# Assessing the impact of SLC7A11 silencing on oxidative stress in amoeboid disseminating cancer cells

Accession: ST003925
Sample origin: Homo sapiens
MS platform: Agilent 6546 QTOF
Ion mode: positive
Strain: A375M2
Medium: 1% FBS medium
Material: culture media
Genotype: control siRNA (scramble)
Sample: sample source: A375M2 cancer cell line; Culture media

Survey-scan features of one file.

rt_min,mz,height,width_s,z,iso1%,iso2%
4.35,167.080,2.0e4,9,1,12,-
4.35,213.122,2.0e4,10,1,22,-
4.35,344.128,2.0e4,8,1,15,-
4.35,114.102,1.6e4,9,-,-,-
4.35,254.159,1.4e4,11,-,-,-
4.35,599.322,1.4e4,7,1,40,-
4.35,169.132,1.3e4,9,-,-,-
4.35,196.124,1.3e4,9,-,-,-
4.35,282.154,1.3e4,9,-,-,-
4.35,251.068,1.1e4,8,-,-,-
4.35,239.149,1.1e4,12,-,-,-
4.35,213.544,1.0e4,6,-,-,-
4.35,395.005,1.0e4,10,-,-,-
4.35,541.901,9.0e3,11,-,-,-
4.35,223.105,6.0e3,12,-,-,-
4.35,300.475,5.8e3,9,3,40,-
4.35,349.963,5.3e3,16,-,-,-
4.35,514.074,5.2e3,14,-,-,-
4.35,115.086,5.2e3,8,-,-,-
4.37,173.091,2.3e4,8,-,-,-
4.37,325.036,2.1e4,9,1,16,-
4.37,224.101,1.6e4,10,1,20,-
4.37,327.065,1.6e4,10,1,34,23
4.37,124.024,1.5e4,13,-,-,-
4.37,100.039,1.3e4,10,-,-,-
4.37,519.921,1.3e4,12,-,-,-
4.37,127.086,1.3e4,9,-,-,-
4.37,457.023,1.2e4,10,1,32,-
4.37,516.964,9.7e3,10,-,-,-
4.37,304.136,7.7e3,9,-,-,-
4.37,510.947,7.6e3,9,-,-,-
4.37,152.039,7.1e3,10,-,-,-
4.37,300.496,6.9e3,9,-,-,-
4.37,393.939,6.8e3,9,-,-,-
4.37,301.144,6.5e3,6,-,-,-
4.37,416.987,6.5e3,9,-,-,-
4.37,585.865,5.8e3,13,-,-,-
4.37,371.956,5.4e3,9,-,-,-
4.37,168.064,5.2e3,8,-,-,-
4.39,497.116,2.7e4,6,1,24,-
4.39,142.085,1.9e4,10,-,-,-
4.39,156.092,1.2e4,8,-,-,-
4.39,110.059,1.0e4,13,-,-,-
4.39,344.961,8.6e3,11,-,-,-
4.39,106.013,8.0e3,12,-,-,-
4.39,401.008,7.6e3,10,-,-,-
4.39,686.909,6.0e3,10,-,-,-
4.39,470.043,5.7e3,8,-,-,-
4.40,352.097,1.4e4,6,1,37,-
4.40,143.081,1.1e4,13,-,-,-
4.40,387.922,1.0e4,13,-,-,-
4.40,127.050,8.9e3,10,-,-,-
4.40,390.056,8.7e3,9,1,32,-
4.40,343.042,8.6e3,10,-,-,-
4.40,144.047,8.3e3,15,-,-,-
4.40,417.243,7.6e3,8,-,-,-
4.40,374.078,6.9e3,6,-,-,-
4.40,170.029,6.1e3,8,-,-,-
4.40,466.040,5.8e3,6,-,-,-
4.40,581.983,5.3e3,8,-,-,-
4.40,328.983,5.2e3,12,-,-,-
4.42,239.032,1.9e4,9,1,12,-
4.42,381.906,1.2e4,13,-,-,-
4.42,399.018,1.1e4,8,-,-,-
4.42,198.023,9.2e3,8,-,-,-
4.42,439.111,9.1e3,7,-,-,-
4.42,258.027,8.5e3,9,-,-,-
4.42,458.958,8.1e3,9,-,-,-
4.42,152.018,6.7e3,7,-,-,-
4.42,336.999,5.9e3,8,-,-,-
4.42,396.073,5.9e3,6,-,-,-
4.42,387.068,5.4e3,8,-,-,-
4.42,227.033,5.4e3,7,-,-,-
4.44,436.977,1.8e4,8,-,-,-
4.44,171.112,1.4e4,10,-,-,-
4.44,214.001,1.2e4,8,-,-,-
4.45,421.000,5.2e3,10,-,-,-
4.47,452.943,7.1e3,10,-,-,-
4.50,394.979,1.4e4,22,-,-,-
4.50,326.121,6.6e3,27,-,-,-
4.50,246.933,6.1e3,32,-,-,-
4.52,252.864,6.4e3,24,-,-,-
4.55,236.908,6.7e3,9,-,-,-
4.57,264.897,8.0e3,19,-,-,-
4.57,326.917,5.9e3,10,-,-,-
4.59,218.888,9.0e3,34,-,-,-
4.59,258.881,8.6e3,20,-,-,-
4.59,136.921,6.8e3,30,-,-,-
4.59,398.873,6.5e3,38,-,-,-
4.59,224.905,5.9e3,21,-,-,-
4.60,140.949,1.0e4,25,-,-,-
4.60,334.865,7.2e3,17,-,-,-
4.60,200.928,6.4e3,26,-,-,-
4.60,356.847,6.1e3,21,-,-,-
4.60,268.146,5.9e3,25,-,-,-
4.62,236.899,3.7e4,27,-,-,-
4.62,348.911,1.0e4,18,-,-,-
4.62,136.930,5.8e3,19,-,-,-
4.64,218.938,1.5e4,73,-,-,-
4.64,180.929,1.1e4,26,-,-,-
4.64,135.002,7.7e3,16,-,-,-
4.65,326.929,1.5e4,24,-,-,-
4.65,304.948,1.4e4,51,-,-,-
4.65,342.894,1.3e4,62,-,-,-
4.69,267.143,3.1e4,29,-,-,-
4.69,203.051,2.7e4,22,-,-,-
4.69,126.936,9.7e3,19,-,-,-
4.69,117.930,9.3e3,18,-,-,-
4.75,138.065,2.2e4,22,1,8,-
4.75,374.903,1.1e4,30,-,-,-
4.77,312.103,5.8e3,26,-,-,-
4.80,111.054,7.0e3,21,-,-,-
4.82,186.094,3.0e4,26,-,-,-
4.85,260.195,2.1e4,21,-,-,-
4.85,157.096,1.7e4,29,-,-,-
4.87,143.080,1.5e4,33,1,11,-
4.87,374.915,1.3e4,13,-,-,-
4.87,239.104,5.4e3,27,-,-,-
4.92,239.032,6.3e3,21,-,-,-
4.94,620.968,6.8e3,26,-,-,-
4.95,167.091,6.7e3,15,-,-,-
4.95,187.096,5.2e3,18,-,-,-
4.97,128.070,2.2e4,27,-,-,-
5.00,445.006,2.8e4,26,1,16,-
5.00,135.067,2.5e4,23,-,-,-
5.00,185.100,2.4e4,29,1,13,-
5.00,262.127,1.9e4,6,-,-,-
5.00,106.047,1.2e4,29,-,-,-
5.00,167.080,9.7e3,26,-,-,-
5.00,450.115,7.8e3,19,-,-,-
5.00,206.011,6.7e3,22,-,-,-
5.00,107.071,6.3e3,19,-,-,-
5.02,241.116,3.6e4,5,1,14,-
5.02,258.143,3.6e4,5,1,18,-
5.02,281.123,3.3e4,10,1,17,-
5.02,310.058,2.3e4,15,1,19,-
5.02,100.990,1.8e4,11,-,-,-
5.02,121.071,1.7e4,27,1,17,-
5.02,213.085,1.4e4,25,1,17,-
5.02,385.132,1.4e4,19,-,-,-
5.02,166.066,8.3e3,24,-,-,-
5.02,288.970,8.3e3,44,-,-,-
5.02,266.032,7.5e3,23,-,-,-
5.02,561.084,7.3e3,12,-,-,-
5.02,244.116,6.9e3,22,-,-,-
5.02,220.944,6.8e3,18,-,-,-
5.02,100.075,6.7e3,7,-,-,-
5.02,164.069,6.6e3,15,-,-,-
5.02,420.105,6.2e3,19,-,-,-
5.02,102.045,6.0e3,29,-,-,-
5.02,381.014,5.3e3,24,-,-,-
5.04,128.985,3.3e4,14,-,-,-
5.04,137.086,2.4e4,28,-,-,-
5.04,235.117,1.5e4,10,-,-,-
5.04,101.038,1.4e4,23,-,-,-
5.04,254.081,1.2e4,26,-,-,-
5.04,275.060,1.1e4,27,-,-,-
5.04,466.986,1.1e4,24,-,-,-
5.04,599.042,9.7e3,13,1,24,-
5.04,317.993,9.5e3,31,-,-,-
5.04,116.070,8.7e3,6,-,-,-
5.04,183.092,8.6e3,23,-,-,-
5.04,255.096,7.7e3,32,-,-,-
5.04,429.027,7.4e3,24,-,-,-
5.04,198.961,7.4e3,11,-,-,-
5.04,515.937,5.7e3,27,-,-,-
5.04,534.005,5.6e3,18,-,-,-
5.04,615.914,5.5e3,27,-,-,-
5.04,290.959,5.5e3,13,-,-,-
5.05,108.080,3.5e4,25,-,-,-
5.05,110.975,2.4e4,17,-,-,-
5.05,220.027,2.4e4,25,-,-,-
5.05,401.099,2.3e4,17,1,25,-
5.05,219.016,1.5e4,9,-,-,-
5.05,566.842,1.4e4,81,-,-,-
5.05,577.062,1.3e4,17,1,26,-
5.05,220.035,1.2e4,31,-,-,-
5.05,582.172,1.1e4,14,1,41,-
5.05,118.071,1.0e4,27,-,-,-
5.05,332.039,6.7e3,13,-,-,-
5.05,493.955,6.5e3,20,-,-,-
5.05,439.953,6.2e3,38,-,-,-
5.05,313.148,5.9e3,14,-,-,-
5.05,412.169,5.3e3,24,-,-,-
5.05,250.054,5.3e3,29,-,-,-
5.05,642.947,5.2e3,22,-,-,-
5.07,417.971,2.4e4,30,1,17,-
5.07,226.044,2.2e4,32,1,17,-
5.07,286.174,2.1e4,6,1,19,-
5.07,380.012,1.8e4,24,-,-,-
5.07,290.121,1.8e4,29,-,-,-
5.07,358.043,1.3e4,22,-,-,-
5.07,104.057,1.1e4,29,-,-,-
5.07,593.931,1.1e4,26,1,26,-
5.07,173.011,7.0e3,12,-,-,-
5.07,106.064,6.7e3,26,-,-,-
5.07,261.143,6.5e3,9,-,-,-
5.07,294.081,5.9e3,11,-,-,-
5.07,115.086,5.5e3,10,-,-,-
5.07,550.865,5.2e3,25,-,-,-
5.09,374.910,1.4e4,23,-,-,-
5.09,433.937,9.4e3,36,-,-,-
5.09,113.008,9.1e3,19,-,-,-
5.09,401.994,7.8e3,30,-,-,-
5.09,566.194,7.2e3,14,1,52,-
5.09,382.002,6.0e3,30,-,-,-
5.09,433.949,5.3e3,15,-,-,-
5.10,125.048,1.2e4,26,-,-,-
5.12,499.066,6.5e3,20,-,-,-
5.12,423.083,5.7e3,12,-,-,-
5.14,571.952,1.4e4,32,1,11,-
5.15,352.159,6.3e3,12,-,-,-
5.17,122.059,9.4e3,17,-,-,-
5.19,204.122,3.4e4,8,1,15,-
5.19,609.899,6.6e3,35,-,-,-
5.19,144.100,5.6e3,10,-,-,-
5.22,258.107,1.1e4,19,-,-,-
5.22,374.913,1.1e4,65,-,-,-
5.22,254.148,1.0e4,14,-,-,-
5.22,199.070,7.6e3,23,-,-,-
5.22,147.112,6.3e3,12,-,-,-
5.22,227.137,5.7e3,11,-,-,-
5.24,181.096,2.7e4,13,-,-,-
5.24,330.200,1.3e4,31,-,-,-
5.24,112.075,5.3e3,13,-,-,-
5.25,130.085,2.2e4,15,-,-,-
5.25,486.068,1.0e4,13,1,23,-
5.25,662.030,6.0e3,12,-,-,-
5.25,326.918,5.8e3,22,-,-,-
5.29,294.140,2.1e4,16,1,21,-
5.30,102.054,2.4e4,11,-,-,-
5.30,105.000,7.2e3,10,-,-,-
5.32,363.966,9.1e3,11,-,-,-
5.35,280.088,9.1e3,45,-,-,-
5.40,102.925,2.2e4,30,-,-,-
5.40,116.940,2.2e4,31,-,-,-
5.40,229.153,1.3e4,25,1,18,-
5.40,604.788,7.6e3,38,-,-,-
5.40,230.889,7.4e3,29,-,-,-
5.40,252.142,6.8e3,15,-,-,-
5.42,428.827,2.4e4,37,-,-,-
5.42,314.180,1.6e4,15,1,19,-
5.42,374.902,1.4e4,88,-,-,-
5.42,258.880,8.9e3,38,-,-,-
5.42,126.935,8.4e3,23,-,-,-
5.42,414.838,7.5e3,26,-,-,-
5.44,123.061,3.3e4,14,-,-,-
5.44,180.929,1.4e4,33,-,-,-
5.44,376.892,1.0e4,86,-,-,-
5.44,396.884,8.3e3,6,-,-,-
5.44,154.964,8.0e3,15,-,-,-
5.44,252.863,7.5e3,19,-,-,-
5.44,121.050,6.5e3,15,-,-,-
5.44,254.896,5.4e3,17,-,-,-
5.45,117.930,9.1e3,26,-,-,-
5.45,174.122,6.4e3,16,-,-,-
5.47,330.927,1.3e4,15,-,-,-
5.47,140.949,1.1e4,20,-,-,-
5.47,171.112,9.4e3,14,-,-,-
5.47,626.770,5.8e3,52,-,-,-
5.47,218.909,5.4e3,29,-,-,-
5.47,410.814,5.2e3,23,-,-,-
5.49,588.822,1.2e4,140,-,-,-
5.49,922.002,1.2e4,34,1,23,-
5.49,352.907,7.8e3,14,-,-,-
5.50,368.873,7.5e3,15,-,-,-
5.50,270.874,6.5e3,17,-,-,-
5.50,118.946,5.8e3,22,-,-,-
5.52,239.965,5.7e3,31,-,-,-
5.52,158.080,5.3e3,13,-,-,-
5.54,198.939,2.1e4,36,-,-,-
5.54,215.101,6.8e3,19,-,-,-
5.55,237.083,7.1e3,28,-,-,-
5.64,298.868,6.4e3,56,-,-,-
5.65,372.869,8.2e3,104,-,-,-
5.67,220.944,6.3e3,17,-,-,-
5.69,203.051,1.7e4,33,-,-,-
5.70,214.926,1.1e4,66,-,-,-
5.72,398.873,6.6e3,80,-,-,-
5.72,155.087,5.3e3,10,-,-,-
5.75,626.775,5.4e3,8,-,-,-
5.77,648.752,5.3e3,37,-,-,-
5.79,263.195,1.6e4,29,-,-,-
5.79,610.804,1.0e4,84,-,-,-
5.79,332.023,6.5e3,45,-,-,-
5.79,198.961,6.4e3,37,-,-,-
5.79,559.919,6.1e3,32,-,-,-
5.79,487.940,5.3e3,27,-,-,-
5.80,543.954,1.3e4,29,-,-,-
5.80,394.850,6.8e3,67,-,-,-
5.80,399.108,6.0e3,30,1,30,-
5.82,434.843,2.0e4,74,-,-,-
5.82,450.809,7.8e3,55,-,-,-
5.82,268.014,6.9e3,31,-,-,-
5.82,264.897,5.6e3,36,-,-,-
5.84,220.944,7.6e3,33,-,-,-
5.84,373.997,5.8e3,28,-,-,-
5.85,216.053,1.7e4,29,-,-,-
5.85,456.825,1.4e4,36,-,-,-
5.87,301.141,2.6e4,25,-,-,-
5.87,499.085,1.8e4,24,1,21,-
5.87,352.015,1.3e4,30,-,-,-
5.87,285.176,1.3e4,21,-,-,-
5.87,432.235,1.2e4,23,-,-,-
5.87,389.974,1.1e4,30,-,-,-
5.87,383.958,1.1e4,27,-,-,-
5.87,565.936,1.0e4,25,-,-,-
5.87,374.910,9.3e3,14,-,-,-
5.87,922.003,8.7e3,47,-,-,-
5.89,202.923,2.1e4,66,-,-,-
5.89,323.123,9.8e3,26,-,-,-
5.89,521.973,8.2e3,46,-,-,-
5.89,521.066,6.4e3,23,-,-,-
5.89,465.958,6.2e3,30,-,-,-
5.89,462.841,5.9e3,36,-,-,-
5.89,454.217,5.4e3,21,-,-,-
5.90,242.915,2.8e4,39,-,-,-
5.90,176.064,2.5e4,25,1,10,-
5.90,170.056,1.3e4,22,-,-,-
5.90,416.258,5.9e3,21,-,-,-
5.90,515.050,5.3e3,22,-,-,-
5.92,477.104,1.3e4,22,-,-,-
5.92,632.786,1.0e4,44,-,-,-
5.92,654.768,8.1e3,38,-,-,-
5.92,308.064,7.4e3,41,-,-,-
5.92,198.961,7.2e3,6,-,-,-
5.94,367.992,3.3e4,29,-,-,-
5.95,330.033,1.6e4,44,1,26,-
5.95,347.013,8.5e3,33,-,-,-
5.97,115.074,1.1e4,54,-,-,-
5.97,285.164,1.0e4,27,-,-,-
5.97,200.075,7.1e3,28,-,-,-
5.97,676.748,5.5e3,32,-,-,-
6.00,170.048,1.1e4,39,-,-,-
6.02,440.859,1.3e4,53,-,-,-
6.02,594.836,5.5e3,63,-,-,-
6.05,223.067,2.7e4,11,1,11,-
6.05,245.049,5.4e3,12,-,-,-
6.07,133.104,2.6e4,37,-,-,-
6.07,396.894,1.9e4,62,-,-,-
6.09,132.108,2.4e4,45,-,-,-
6.09,414.995,1.0e4,13,1,18,-
6.09,155.088,8.2e3,9,-,-,-
6.09,648.849,6.6e3,13,-,-,-
6.09,493.167,5.3e3,14,-,-,-
6.10,113.070,1.9e4,9,-,-,-
6.10,362.073,1.5e4,15,1,21,-
6.10,230.988,8.1e3,12,-,-,-
6.10,456.922,6.8e3,15,-,-,-
6.10,384.054,5.4e3,16,-,-,-
6.12,201.085,1.5e4,9,-,-,-
6.12,626.868,9.5e3,15,-,-,-
6.12,124.990,7.4e3,11,-,-,-
6.12,297.054,5.6e3,40,-,-,-
6.14,428.924,2.6e4,13,1,12,-
6.14,604.886,1.0e4,12,-,-,-
6.14,444.987,8.8e3,8,-,-,-
6.14,582.905,8.1e3,12,-,-,-
6.14,111.007,7.1e3,11,-,-,-
6.14,642.931,6.6e3,10,-,-,-
6.14,324.126,6.5e3,12,-,-,-
6.14,664.911,5.9e3,8,-,-,-
6.14,346.096,5.9e3,11,-,-,-
6.14,451.003,5.6e3,8,-,-,-
6.14,139.001,5.5e3,8,-,-,-
6.15,236.996,2.6e4,9,1,8,-
6.15,423.005,1.4e4,9,1,18,-
6.15,434.940,1.2e4,12,-,-,-
6.15,450.905,9.4e3,15,-,-,-
6.15,390.965,9.1e3,10,-,-,-
6.15,412.956,9.1e3,9,-,-,-
6.15,230.980,8.0e3,11,-,-,-
6.15,620.948,7.0e3,9,-,-,-
6.15,258.978,5.3e3,17,-,-,-
6.17,418.877,1.4e4,61,-,-,-
6.17,198.961,7.5e3,20,-,-,-
6.19,209.100,3.1e4,10,-,-,-
6.19,444.890,8.7e3,14,-,-,-
6.19,412.948,7.8e3,12,-,-,-
6.29,196.916,7.0e3,25,-,-,-
6.32,354.923,1.2e4,14,-,-,-
6.32,370.889,9.3e3,14,-,-,-
6.32,376.905,7.2e3,15,-,-,-
6.32,328.098,6.3e3,45,-,-,-
6.34,110.974,1.7e4,19,-,-,-
6.34,156.980,1.5e4,16,-,-,-
6.34,288.073,9.5e3,13,-,-,-
6.35,332.942,2.2e4,15,-,-,-
6.35,632.790,7.1e3,16,-,-,-
6.39,138.969,8.2e3,18,-,-,-
6.39,604.789,5.3e3,35,-,-,-
6.40,171.120,6.2e3,8,-,-,-
6.42,286.021,1.5e4,12,-,-,-
6.42,143.117,6.5e3,13,-,-,-
6.44,129.101,2.8e4,14,-,-,-
6.44,237.083,7.3e3,26,-,-,-
6.44,299.089,7.0e3,21,-,-,-
6.44,727.935,5.8e3,13,-,-,-
6.45,475.052,9.5e3,16,1,34,-
6.45,415.063,6.8e3,10,-,-,-
